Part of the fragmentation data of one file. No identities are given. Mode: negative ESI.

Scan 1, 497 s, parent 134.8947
strong (>30%): 134.8948
medium (5-30%): 134.8659
weak (<5%): 134.9158 134.9218 135.0428

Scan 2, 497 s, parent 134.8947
strong (>30%): 134.8949
medium (5-30%): 134.8665
weak (<5%): 134.9223 135.0424

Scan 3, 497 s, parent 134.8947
strong (>30%): 134.8949
medium (5-30%): 134.8660
weak (<5%): 135.0425

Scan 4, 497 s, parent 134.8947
strong (>30%): 134.8949
medium (5-30%): 134.8664
weak (<5%): 134.9222 135.0423

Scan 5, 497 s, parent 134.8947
strong (>30%): 134.8949
medium (5-30%): 134.8660
weak (<5%): 135.0424

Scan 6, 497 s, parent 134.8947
strong (>30%): 134.8948
medium (5-30%): 134.8669
weak (<5%): 135.0424

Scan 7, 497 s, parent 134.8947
strong (>30%): 134.8951
medium (5-30%): 134.8667
weak (<5%): 135.0427

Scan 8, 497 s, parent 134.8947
strong (>30%): 134.8948
medium (5-30%): 134.8659
weak (<5%): 135.0423

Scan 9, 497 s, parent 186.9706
strong (>30%): 95.0138 186.9706

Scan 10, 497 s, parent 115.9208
strong (>30%): 115.9209
weak (<5%): 99.9258

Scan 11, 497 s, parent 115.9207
strong (>30%): 115.9209
weak (<5%): 99.9257

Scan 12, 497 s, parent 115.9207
strong (>30%): 115.9208
weak (<5%): 99.9256

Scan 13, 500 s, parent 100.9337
strong (>30%): 55.0190 59.0139 71.0139 73.0295 83.0138 100.9337

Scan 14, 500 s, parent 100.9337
strong (>30%): 100.9337
medium (5-30%): 98.9392

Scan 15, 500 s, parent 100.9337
strong (>30%): 100.9334
medium (5-30%): 55.0189 59.0138 71.0138 73.0294 83.0137

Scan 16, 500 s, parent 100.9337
strong (>30%): 100.9336
medium (5-30%): 55.0189 59.0139 71.0138 73.0295 83.0138

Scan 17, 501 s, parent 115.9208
strong (>30%): 115.9208
weak (<5%): 113.9263

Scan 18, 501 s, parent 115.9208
strong (>30%): 115.9208
weak (<5%): 71.0138 72.0172 99.9258

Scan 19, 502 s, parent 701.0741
strong (>30%): 701.0740

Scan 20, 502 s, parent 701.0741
strong (>30%): 299.0266 357.0136 433.0119
medium (5-30%): 282.9952

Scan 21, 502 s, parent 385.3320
strong (>30%): 385.3320

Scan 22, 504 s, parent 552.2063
strong (>30%): 552.2064

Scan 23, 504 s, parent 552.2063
strong (>30%): 508.2165 552.2067
weak (<5%): 202.0788 423.1150 509.2196

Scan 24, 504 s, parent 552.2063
strong (>30%): 508.2164 552.2067
medium (5-30%): 61.3565
weak (<5%): 423.1142

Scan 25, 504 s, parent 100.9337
strong (>30%): 100.9337
medium (5-30%): 98.9392

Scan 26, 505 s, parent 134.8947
strong (>30%): 134.8947
weak (<5%): 99.9257

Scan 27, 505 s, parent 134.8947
strong (>30%): 134.8949
weak (<5%): 66.0099 99.9259

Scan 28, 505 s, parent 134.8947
strong (>30%): 134.8948
weak (<5%): 66.0098 99.9259

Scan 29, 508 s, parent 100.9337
strong (>30%): 55.0189 59.0138 73.0295 100.9335
medium (5-30%): 57.9935 71.0138

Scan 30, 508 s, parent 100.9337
strong (>30%): 55.0189 59.0138 71.0138 73.0295 100.9336

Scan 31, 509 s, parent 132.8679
strong (>30%): 115.9209 132.8681

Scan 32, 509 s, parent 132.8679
strong (>30%): 132.8681
medium (5-30%): 115.9208

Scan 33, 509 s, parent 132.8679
strong (>30%): 132.8681
medium (5-30%): 115.9208

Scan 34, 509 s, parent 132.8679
strong (>30%): 132.8681
medium (5-30%): 115.9209

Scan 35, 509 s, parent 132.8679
strong (>30%): 132.8679
medium (5-30%): 115.9207

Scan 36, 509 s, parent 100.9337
strong (>30%): 100.9337

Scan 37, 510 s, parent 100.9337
strong (>30%): 55.0190 59.0139 71.0139 73.0295 100.9337
medium (5-30%): 83.0138

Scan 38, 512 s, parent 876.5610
strong (>30%): 876.5612

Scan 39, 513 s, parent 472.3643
strong (>30%): 472.3643

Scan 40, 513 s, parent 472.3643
strong (>30%): 399.3480
medium (5-30%): 202.0788
